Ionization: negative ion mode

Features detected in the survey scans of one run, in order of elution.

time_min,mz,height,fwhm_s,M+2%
0.04,156.894,5.1e0,4,-
0.05,344.846,3.0e0,5,-
0.06,172.866,4.1e0,3,-
0.09,173.869,1.1e1,4,-
0.11,206.912,3.0e0,3,-
0.12,134.983,1.5e1,9,-
0.12,159.882,4.6e0,4,-
0.13,116.926,1.7e1,10,-
0.13,218.870,1.2e1,4,-
0.13,103.917,6.6e0,7,-
0.14,128.928,3.0e0,4,-
0.14,512.760,2.0e0,6,-
0.14,118.988,1.2e1,4,-
0.14,152.894,7.5e0,3,-
0.15,262.863,8.1e0,6,-
0.15,162.886,7.3e0,3,-
0.16,178.974,8.7e0,3,-
0.18,180.837,4.1e0,7,-
0.19,173.874,7.1e0,5,-
0.21,118.994,6.1e0,5,-
0.21,101.937,5.1e0,6,-
0.22,180.980,3.0e0,3,-
0.22,215.880,2.0e0,5,-
0.23,173.867,1.0e1,4,-
0.23,117.937,6.1e0,5,-
0.24,162.894,1.0e1,5,-
0.24,130.890,2.0e0,5,-
0.25,164.896,8.1e0,4,-
0.25,178.835,3.0e0,8,-
0.25,348.805,2.0e0,3,-
0.25,263.862,8.1e0,3,-
0.25,229.026,5.1e0,5,-
0.27,217.867,6.7e0,4,-
0.27,152.897,5.5e0,6,-
0.28,160.891,7.1e0,4,-
0.30,173.871,1.2e1,8,-
0.30,128.931,2.0e0,4,-
0.30,115.914,2.0e0,3,-
0.32,105.935,5.1e0,10,-
0.32,136.910,4.6e0,5,-
0.34,178.978,1.9e1,10,-
0.34,103.924,9.1e0,4,-
0.35,134.987,1.4e1,5,-
0.35,183.015,1.4e1,11,-
0.36,117.931,4.1e0,6,-
0.39,116.929,2.3e1,9,-
0.39,146.937,1.6e1,6,-
0.39,103.919,8.1e0,5,-
0.39,100.930,7.0e0,3,-
0.39,129.879,5.1e0,4,-
0.39,132.867,3.0e0,6,-
0.40,162.983,1.4e1,6,-
0.41,159.894,6.1e0,5,-
0.41,117.928,4.1e0,5,-
0.41,101.938,3.0e0,5,-
0.42,134.989,1.5e1,4,-
0.42,118.994,9.5e0,8,-
0.44,156.895,7.1e0,5,-
0.44,128.931,3.0e0,4,-
0.45,142.891,3.0e0,4,-
0.46,103.918,1.0e1,5,-
0.46,151.922,4.6e0,5,-
0.47,174.882,4.1e0,5,-
0.48,162.978,1.4e1,6,-
0.48,144.900,3.0e0,5,-
0.49,102.949,3.0e1,19,-
0.49,118.990,6.0e0,7,-
0.49,132.869,4.1e0,6,-
0.50,186.882,2.0e0,6,-
0.50,233.901,2.0e0,5,-
0.51,262.860,8.1e0,4,-
0.52,206.972,2.0e1,12,-
0.52,150.920,6.1e0,7,-
0.52,164.887,4.1e0,6,-
0.52,112.988,3.0e0,4,-
0.52,103.924,1.1e1,3,-
0.52,134.868,4.1e0,7,-
0.54,134.986,1.2e1,4,-
0.54,162.889,1.0e1,4,-
0.54,217.860,7.1e0,6,-
0.55,146.939,1.3e1,6,-
0.55,105.941,2.0e0,4,-
0.55,395.847,2.0e0,4,-
0.56,116.926,1.4e1,3,-
0.58,142.945,3.0e0,3,-
0.59,190.931,1.6e1,4,-
0.59,158.887,2.0e0,5,-
0.60,173.871,1.0e1,4,-
0.60,262.861,6.1e0,5,-
0.63,173.867,1.3e1,11,-
0.63,118.988,1.0e1,5,-
0.65,134.987,1.3e1,6,-
0.67,206.969,2.2e1,6,-
0.67,116.928,1.7e1,5,-
0.67,102.949,1.7e1,4,-
0.67,100.926,3.0e0,6,-
0.68,103.915,9.1e0,5,-
0.68,103.919,1.3e1,8,-
0.70,104.984,7.1e0,3,-
0.71,729.879,4.3e1,3,-
0.71,859.823,3.5e1,3,-
0.71,228.969,2.9e1,5,-
0.71,993.750,1.3e1,2,-
0.71,434.853,1.2e1,4,-
0.71,360.933,1.0e1,3,-
0.72,534.872,5.2e1,3,-
0.72,860.828,5.1e1,2,-
0.72,647.848,5.0e1,3,-
0.72,428.913,4.6e1,3,-
0.72,858.819,3.9e1,4,-
0.72,732.860,3.7e1,3,-
0.72,788.769,2.7e1,4,-
0.72,102.990,2.2e1,4,-
0.72,118.966,2.0e1,3,-
0.73,748.849,4.3e1,3,-
0.80,592.905,5.0e1,2,-
0.80,844.782,4.5e1,3,-
0.85,330.873,4.6e1,3,-
0.90,194.937,4.7e1,4,-
0.90,549.043,4.1e1,5,-
0.90,567.045,3.5e1,4,-
0.90,406.759,8.1e0,2,-
0.91,107.994,5.1e1,5,-
0.91,261.071,5.0e1,6,-
0.91,360.719,3.7e1,3,-
0.91,195.905,1.7e1,3,-
0.92,549.047,4.8e1,10,-
0.94,338.073,4.0e1,5,-
0.94,589.968,3.2e1,4,-
0.95,236.021,4.8e1,2,-
0.95,822.139,3.7e1,3,-
0.96,1299.167,4.5e1,3,-
0.96,129.017,4.4e1,4,-
0.96,491.982,5.1e1,11,-
0.96,971.034,2.5e1,4,-
0.97,798.033,3.3e1,3,-
0.98,491.995,5.1e1,7,-
0.98,362.714,3.8e1,7,-
0.98,775.008,2.3e1,5,-
1.00,477.023,4.9e1,5,-
1.00,700.974,4.1e1,5,-
1.00,605.001,2.3e1,5,-
1.00,846.843,2.1e1,3,-
1.00,675.949,1.9e1,3,-
1.01,627.914,2.1e1,6,-
1.01,477.030,4.2e1,6,-
1.01,738.919,3.4e1,4,-
1.01,224.808,3.2e1,5,-
1.01,134.015,1.8e1,3,-
1.01,520.703,1.2e1,4,-
1.02,194.929,4.9e1,4,-
1.02,384.776,3.1e1,5,-
1.02,589.956,2.2e1,6,-
1.02,111.012,8.4e0,4,-
1.03,163.059,2.9e1,3,-
1.04,519.692,1.1e1,4,-
1.06,173.007,4.1e1,19,-
1.06,383.770,2.8e1,5,-
1.06,523.947,1.9e1,6,-
1.06,598.937,9.1e0,2,-
1.07,112.987,2.7e1,14,-
1.07,392.036,7.9e0,4,-
1.08,417.940,1.7e1,6,-
1.08,444.840,1.6e1,7,-
1.09,390.032,3.6e1,11,-
1.09,145.015,1.6e1,6,-
1.09,174.012,8.1e0,4,-
1.10,152.896,2.3e1,7,-
1.10,168.891,1.3e1,6,-
1.10,135.027,1.1e1,7,-
1.10,163.062,1.1e1,4,-
1.10,170.972,5.4e0,4,-
1.11,224.883,1.7e1,4,-
1.11,117.013,1.1e1,5,-
1.12,286.799,2.2e1,4,-
1.12,116.004,1.3e1,11,-
1.14,737.053,1.9e1,4,-
1.14,587.106,1.0e1,3,-
1.14,146.047,1.0e1,7,-
1.15,602.119,3.3e1,5,-
1.15,643.156,1.2e1,3,-
1.16,654.039,1.6e1,4,-
1.16,371.934,1.2e1,5,-
1.17,566.158,3.7e1,6,-
1.17,183.016,1.1e1,4,-
1.18,189.004,2.0e1,6,-
1.18,117.018,1.3e1,4,-
1.18,129.020,2.1e1,4,-
1.18,337.076,8.1e0,3,-
1.19,346.032,1.5e1,7,-
1.19,733.074,7.1e0,3,-
1.21,247.853,1.1e1,3,-
1.21,328.918,4.8e0,5,-
1.22,417.948,3.5e1,5,-
1.22,326.909,2.6e1,6,-
1.22,143.047,1.9e1,8,-
1.22,288.063,1.8e1,6,-
1.22,152.898,1.6e1,5,-
1.22,177.031,1.1e1,4,-
1.23,323.894,2.5e1,3,-
1.23,111.004,1.3e1,5,-
1.23,308.929,1.2e1,4,-
1.23,129.017,1.2e1,4,-
1.23,145.011,1.2e1,4,-
1.23,103.918,7.1e0,7,-
1.23,401.945,4.6e1,5,-
1.23,389.028,4.4e1,5,-
1.23,307.074,3.4e1,7,-
1.23,176.027,2.7e1,6,-
1.23,402.963,1.6e1,7,-
1.23,230.944,8.1e0,5,-
1.23,124.989,7.1e0,5,-
1.24,643.152,3.7e1,5,-
1.24,254.076,3.4e1,7,-
1.24,406.998,7.1e0,5,-
1.25,667.078,8.1e0,4,-
1.25,244.935,5.1e0,3,-
1.28,452.034,4.8e1,5,-
1.28,142.998,3.0e1,3,-
1.29,145.014,5.1e0,5,-
1.30,440.031,7.1e0,4,-
1.31,137.008,4.2e1,24,-
1.31,566.050,1.6e1,9,-
1.31,407.013,1.1e1,4,-
1.31,645.180,7.1e0,5,-
1.32,438.007,1.0e1,4,-
1.33,160.010,1.4e1,5,-
1.34,620.014,1.5e1,7,-
1.34,145.058,9.1e0,7,-
1.34,183.012,1.9e1,8,-
1.35,535.017,1.1e1,6,-
1.36,338.072,3.9e1,6,-
1.36,438.052,1.8e1,4,-
1.36,116.924,9.1e0,6,-
1.37,592.884,1.0e1,6,-
1.37,608.874,5.1e0,4,-
1.40,137.010,4.5e1,6,-
1.40,259.011,2.6e1,6,-
1.40,167.026,2.6e1,3,-
1.40,717.052,1.7e1,7,-
1.41,698.076,1.0e1,7,-
1.42,179.048,3.6e1,3,-
1.42,757.994,2.7e1,4,-
1.42,739.037,2.2e1,7,-
1.42,479.946,1.5e1,3,-
1.42,707.013,1.3e1,5,-
1.42,613.125,8.1e0,6,-
1.42,606.076,8.0e0,5,-
1.43,161.984,2.1e1,7,-
1.43,195.033,1.3e1,7,-
1.43,789.003,1.1e1,6,-
1.43,116.010,6.6e0,5,-
1.44,765.037,1.6e1,6,-
1.44,115.000,8.1e0,5,-
1.45,493.948,3.4e1,10,-
1.45,177.032,1.7e1,6,-
1.45,763.194,1.0e1,4,-
1.45,390.977,6.1e0,4,-
1.45,308.072,5.0e1,6,-
1.45,160.007,4.2e1,6,-
1.45,637.113,3.5e1,5,-
1.45,354.065,2.0e1,5,-
1.45,913.260,1.8e1,4,-
1.45,839.120,1.4e1,5,-
1.45,638.091,1.2e1,8,-
1.45,171.072,1.1e1,4,-
1.46,437.044,2.3e1,5,-
1.46,346.031,2.2e1,4,-
1.46,687.095,1.9e1,7,-
1.46,697.088,7.1e0,4,-
1.47,338.064,4.8e1,6,-
1.47,330.038,3.0e1,3,-
1.47,764.032,2.4e1,7,-
1.47,802.983,1.9e1,7,-
1.47,1026.153,1.9e1,4,-
1.47,153.064,1.5e1,4,-
1.47,802.002,1.3e1,6,-
1.47,620.020,1.1e1,4,-
1.48,668.073,4.7e1,5,-
1.48,764.043,3.2e1,6,-
1.48,404.042,2.9e1,5,-
1.48,135.055,1.8e1,4,-
1.48,748.015,1.5e1,7,-
1.48,721.015,1.4e1,5,-
1.49,651.107,4.9e1,5,-
1.49,362.010,4.0e1,8,-
1.49,341.110,1.8e1,7,-
1.49,195.039,1.3e1,3,-
1.49,116.925,1.1e1,4,-
1.49,145.057,9.1e0,4,-
1.49,181.060,8.9e0,3,-
1.49,971.200,8.1e0,6,-
1.49,116.020,5.8e0,5,-
1.50,354.056,2.8e1,6,-
1.50,255.077,1.6e1,6,-
1.50,459.962,1.6e1,3,-
1.50,228.098,9.1e0,4,-
1.50,274.090,9.1e0,3,-
1.50,242.073,8.1e0,5,-
1.51,493.954,2.7e1,2,-
1.51,183.012,2.0e1,8,-
1.51,310.043,1.1e1,10,-
1.51,102.948,7.1e0,4,-
1.51,226.881,6.1e0,6,-
1.51,1022.131,2.1e1,5,-
1.52,969.183,3.5e1,5,-
1.52,566.058,1.0e1,5,-
1.53,129.022,7.1e0,6,-
1.54,1021.123,3.6e1,7,-
1.54,152.895,1.9e1,4,-
1.54,763.210,6.3e0,3,-
1.55,525.977,6.1e0,5,-
1.56,247.838,1.2e1,4,-
1.56,525.005,3.0e0,3,-
1.57,565.048,3.9e1,7,-
1.57,111.008,2.3e1,6,-
1.58,133.048,1.9e1,8,-
1.59,611.141,5.1e1,4,-
1.59,152.898,3.3e1,7,-
1.59,112.988,1.1e1,5,-
1.59,799.989,1.0e1,6,-
1.59,186.856,7.1e0,7,-
1.59,602.963,7.1e0,4,-
1.59,251.913,6.1e0,4,-
1.60,103.923,7.8e0,7,-
1.61,970.181,1.4e1,5,-
1.61,290.979,1.3e1,5,-
1.61,540.900,1.0e1,5,-
1.62,817.058,1.2e1,5,-
1.62,543.015,2.7e0,4,-
1.62,152.893,2.6e1,4,-
1.62,412.947,5.1e0,6,-
1.63,847.982,1.1e1,4,-
1.63,156.897,8.1e0,5,-
1.63,435.795,3.0e0,4,-
1.64,457.937,1.7e1,3,-
1.64,183.015,1.2e1,4,-
1.64,454.941,9.1e0,7,-
1.64,145.931,4.1e0,3,-
1.65,770.967,2.0e1,4,-
1.66,611.143,4.5e1,4,-
1.66,833.019,4.5e1,6,-
1.67,538.914,5.5e0,3,-
1.68,690.006,2.6e1,5,-
1.68,290.984,2.1e1,7,-
1.68,771.954,1.8e1,6,-
1.68,381.896,1.8e1,5,-
1.68,524.957,1.3e1,3,-
1.68,227.024,1.3e1,5,-
1.68,247.851,1.2e1,4,-
1.68,452.939,1.0e1,5,-
1.69,717.057,3.0e1,5,-
1.69,1136.011,9.1e0,2,-
1.69,297.960,7.1e0,6,-
1.70,741.023,5.1e1,5,-
1.70,274.990,4.7e1,7,-
1.70,511.991,4.5e1,6,-
1.70,266.891,3.3e1,4,-
1.70,772.973,1.7e1,4,-
1.70,285.941,1.0e1,3,-
1.71,428.951,2.4e1,6,-
1.71,757.993,2.4e1,4,-
1.71,787.016,2.3e1,5,-
1.71,1130.021,2.1e1,4,-
1.71,265.888,1.2e1,4,-
1.71,358.472,1.0e1,4,-
1.71,360.267,7.5e0,3,-
1.71,1113.994,6.1e0,5,-
1.72,161.986,4.6e1,12,-
1.72,116.018,1.9e1,6,-
1.72,612.154,1.4e1,5,-
1.72,691.021,9.1e0,4,-
1.73,515.951,3.1e1,6,-
1.73,815.006,8.0e0,4,-
1.73,536.940,4.1e0,4,-
1.73,126.948,1.5e1,7,-
1.73,541.995,8.1e0,3,-
1.74,115.002,2.2e1,8,-
1.74,439.051,6.1e0,4,-
1.75,196.953,3.0e1,6,-
1.75,128.034,2.7e1,14,-
1.76,151.018,4.1e0,4,-
1.77,137.007,4.8e1,24,-
1.78,614.173,3.0e0,4,-
1.79,1075.316,2.9e1,3,-
1.79,1046.325,1.3e1,5,-
1.80,152.895,1.7e1,3,-
1.82,102.057,1.0e1,5,-
1.83,554.111,3.6e1,6,-
1.83,132.873,7.1e0,7,-
1.83,608.047,6.1e0,5,-
1.84,554.122,4.0e1,6,-
1.84,402.048,3.7e1,4,-
1.84,1207.340,1.8e1,5,-
1.85,330.118,4.1e1,5,-
1.85,404.067,2.9e1,4,-
1.85,120.994,1.1e1,4,-
1.85,262.022,6.1e0,2,-
1.87,337.081,1.4e1,4,-
1.87,145.929,6.1e0,5,-
